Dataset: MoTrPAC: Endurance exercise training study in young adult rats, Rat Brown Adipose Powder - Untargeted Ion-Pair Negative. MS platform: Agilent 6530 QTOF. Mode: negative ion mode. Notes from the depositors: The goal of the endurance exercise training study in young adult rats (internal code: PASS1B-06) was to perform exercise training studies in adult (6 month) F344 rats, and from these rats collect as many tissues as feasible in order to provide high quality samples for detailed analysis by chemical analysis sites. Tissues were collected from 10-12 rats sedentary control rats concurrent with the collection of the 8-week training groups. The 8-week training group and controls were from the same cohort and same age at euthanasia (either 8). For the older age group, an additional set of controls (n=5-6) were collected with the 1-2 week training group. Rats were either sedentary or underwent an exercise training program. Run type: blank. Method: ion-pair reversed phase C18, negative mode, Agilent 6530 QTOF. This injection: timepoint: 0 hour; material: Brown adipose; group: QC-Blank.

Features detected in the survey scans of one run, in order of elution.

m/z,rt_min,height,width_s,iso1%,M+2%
634.033,12.99,1.8e3,10,-,-
377.001,12.99,1.8e3,19,-,-
371.009,12.99,1.7e3,32,-,-
344.999,12.99,1.5e3,10,-,-
609.033,13.01,4.7e3,57,-,-
545.030,13.01,4.6e3,37,-,-
591.035,13.01,4.2e3,24,45,-
938.142,13.01,2.6e3,6,-,-
1023.120,13.01,2.6e3,5,-,-
1108.095,13.01,2.3e3,7,-,-
555.353,13.01,2.1e3,4,-,-
443.018,13.01,2.0e3,24,-,-
389.007,13.01,2.0e3,25,-,-
454.048,13.01,2.0e3,5,-,-
785.037,13.01,2.0e3,13,-,-
550.018,13.01,2.0e3,6,-,-
385.009,13.01,1.7e3,9,-,-
684.038,13.01,1.6e3,6,-,-
556.029,13.01,1.5e3,11,-,-
1193.073,13.01,1.5e3,6,-,-
541.032,13.03,3.3e3,9,-,-
417.017,13.03,1.9e3,8,-,-
572.030,13.03,1.9e3,17,-,-
343.001,13.03,1.7e3,14,-,-
501.021,13.04,4.1e3,34,-,-
461.017,13.04,2.8e3,60,-,-
421.011,13.04,2.6e3,27,-,-
803.036,13.04,2.6e3,7,-,-
580.025,13.04,2.2e3,8,-,-
590.035,13.04,2.2e3,18,-,-
552.028,13.04,2.1e3,20,-,-
425.004,13.04,2.0e3,9,-,-
415.018,13.04,2.0e3,26,-,-
640.030,13.04,1.9e3,12,-,-
823.034,13.04,1.8e3,6,-,-
507.024,13.06,3.3e3,11,-,-
527.031,13.06,3.2e3,17,-,-
582.021,13.06,2.9e3,10,-,-
447.019,13.06,2.5e3,24,-,-
500.017,13.06,2.0e3,39,-,-
650.034,13.06,1.9e3,16,-,-
793.045,13.06,1.9e3,14,-,-
604.042,13.06,1.7e3,6,-,-
316.980,13.06,1.5e3,11,-,-
330.998,13.06,1.5e3,11,-,-
577.031,13.08,4.5e3,52,-,-
455.016,13.08,4.1e3,31,-,-
509.020,13.08,4.1e3,12,-,-
655.039,13.08,3.0e3,28,-,-
343.260,13.08,3.0e3,5,-,-
749.055,13.08,2.6e3,15,62,-
710.041,13.08,1.9e3,15,-,-
361.003,13.08,1.6e3,30,-,-
401.339,13.09,4.6e3,6,-,-
465.014,13.09,3.8e3,35,-,-
332.183,13.09,3.0e3,5,-,-
693.035,13.09,2.8e3,20,-,-
391.002,13.09,2.7e3,8,-,-
546.036,13.09,2.3e3,18,-,-
156.103,13.09,2.1e3,6,-,-
670.038,13.09,1.9e3,6,-,-
671.040,13.11,4.4e3,46,-,-
481.020,13.11,3.6e3,47,-,-
573.033,13.11,3.3e3,36,-,-
695.033,13.11,3.2e3,27,-,-
550.023,13.11,2.2e3,25,-,-
520.024,13.11,2.1e3,21,-,-
668.046,13.11,1.9e3,19,-,-
601.034,13.13,4.3e3,24,-,-
623.039,13.13,4.3e3,31,-,-
557.035,13.13,3.8e3,26,-,-
459.013,13.13,3.4e3,29,-,-
435.009,13.13,2.9e3,28,-,-
415.013,13.13,2.4e3,13,-,-
586.030,13.13,2.3e3,25,-,-
560.030,13.13,1.8e3,10,-,-
325.007,13.13,1.8e3,6,-,-
502.027,13.13,1.6e3,38,-,-
524.022,13.13,1.6e3,30,-,-
875.046,13.13,1.5e3,8,-,-
543.030,13.14,4.2e3,25,-,-
453.010,13.14,3.6e3,42,-,-
467.016,13.14,3.3e3,34,-,-
445.009,13.14,3.1e3,32,-,-
576.031,13.14,2.6e3,35,-,-
823.053,13.14,2.4e3,16,-,-
405.009,13.14,2.0e3,12,-,-
336.999,13.14,1.8e3,16,-,-
682.042,13.14,1.8e3,8,-,-
899.034,13.14,1.8e3,28,-,-
730.054,13.14,1.7e3,12,-,-
897.014,13.14,1.6e3,13,-,-
643.034,13.16,4.2e3,22,-,-
495.018,13.16,3.7e3,25,-,-
433.008,13.16,3.1e3,25,-,-
507.021,13.16,3.1e3,14,-,-
781.044,13.16,2.4e3,20,-,-
558.328,13.16,2.2e3,4,-,-
363.003,13.16,2.0e3,27,-,-
670.049,13.16,1.8e3,4,-,-
847.044,13.16,1.6e3,18,-,-
565.029,13.18,4.8e3,12,-,-
441.008,13.18,3.5e3,31,-,-
753.041,13.18,3.2e3,21,44,-
407.007,13.18,2.9e3,23,-,-
236.106,13.18,2.5e3,4,-,-
736.050,13.18,1.9e3,19,-,-
861.059,13.18,1.8e3,7,-,-
473.009,13.19,4.7e3,48,-,-
589.034,13.19,4.5e3,31,-,-
491.010,13.19,4.4e3,42,-,-
497.023,13.19,4.4e3,41,-,-
649.038,13.19,3.9e3,18,-,-
715.041,13.19,3.7e3,23,-,-
521.022,13.19,3.6e3,40,-,-
731.046,13.19,2.8e3,20,-,-
574.028,13.19,2.4e3,38,-,-
429.008,13.19,2.3e3,39,-,-
542.034,13.19,1.8e3,25,-,-
483.013,13.21,4.1e3,46,-,-
745.031,13.21,3.8e3,8,-,-
447.011,13.21,2.6e3,15,-,-
556.019,13.21,2.5e3,39,-,-
520.019,13.21,2.4e3,9,-,-
354.997,13.21,1.9e3,23,-,-
517.018,13.23,4.6e3,50,42,-
529.025,13.23,4.5e3,57,-,-
527.020,13.23,4.2e3,38,-,-
535.018,13.23,4.2e3,62,49,-
469.023,13.23,3.9e3,40,-,-
441.003,13.23,3.6e3,22,-,-
401.004,13.23,3.1e3,34,-,-
582.027,13.23,2.7e3,50,-,-
570.024,13.23,2.4e3,31,-,-
821.041,13.23,2.2e3,11,-,-
534.022,13.23,2.1e3,40,-,-
389.002,13.23,2.0e3,7,-,-
383.008,13.23,2.0e3,10,-,-
756.048,13.23,1.6e3,16,-,-
511.021,13.24,4.7e3,50,33,-
575.028,13.24,4.7e3,57,-,-
605.035,13.24,4.3e3,33,58,-
723.044,13.24,4.2e3,13,-,-
455.011,13.24,4.0e3,20,-,-
477.015,13.24,3.9e3,36,-,-
499.019,13.24,3.7e3,36,-,-
553.025,13.24,3.7e3,21,-,-
475.013,13.24,3.2e3,30,-,-
789.042,13.24,2.9e3,21,-,-
449.008,13.24,2.8e3,24,-,-
680.047,13.24,2.5e3,9,-,-
395.007,13.24,2.2e3,23,-,-
544.022,13.24,2.1e3,29,-,-
819.045,13.24,2.1e3,21,-,-
368.999,13.24,2.1e3,44,-,-
843.043,13.24,1.9e3,27,-,-
572.033,13.24,1.8e3,12,-,-
861.047,13.24,1.8e3,23,-,-
533.025,13.26,4.6e3,24,-,-
567.021,13.26,4.5e3,55,-,-
543.023,13.26,4.2e3,19,44,-
479.017,13.26,3.8e3,26,-,-
719.048,13.26,3.4e3,5,-,-
423.010,13.26,3.4e3,57,-,-
381.002,13.26,3.0e3,24,-,-
632.037,13.26,2.9e3,12,-,-
421.008,13.26,2.6e3,21,-,-
413.008,13.26,2.6e3,35,-,-
552.023,13.26,2.5e3,14,-,-
592.036,13.26,2.5e3,15,-,-
431.007,13.26,2.4e3,13,-,-
826.025,13.26,2.4e3,8,-,-
417.005,13.26,2.3e3,16,-,-
578.030,13.26,2.2e3,10,-,-
546.030,13.26,2.1e3,25,-,-
348.991,13.26,2.1e3,13,-,-
855.050,13.26,2.1e3,40,-,-
714.043,13.26,1.8e3,12,-,-
502.018,13.26,1.8e3,15,-,-
689.039,13.28,4.7e3,41,-,-
667.029,13.28,4.4e3,32,-,-
731.037,13.28,3.8e3,15,-,-
525.025,13.28,3.6e3,20,-,-
471.012,13.28,3.5e3,42,-,-
588.034,13.28,2.4e3,11,-,-
399.003,13.28,2.3e3,22,-,-
403.013,13.28,2.3e3,7,-,-
744.056,13.28,2.3e3,26,-,-
528.027,13.28,1.9e3,13,-,-
540.025,13.28,1.8e3,42,-,-
486.010,13.28,1.7e3,16,-,-
378.997,13.28,1.6e3,23,-,-
663.031,13.29,4.7e3,59,-,-
745.044,13.29,3.1e3,7,-,-
550.016,13.29,2.6e3,34,-,-
586.019,13.29,2.6e3,22,-,-
443.013,13.29,2.3e3,15,-,-
538.021,13.29,2.3e3,43,-,-
530.020,13.29,2.2e3,28,-,-
391.005,13.29,1.9e3,22,-,-
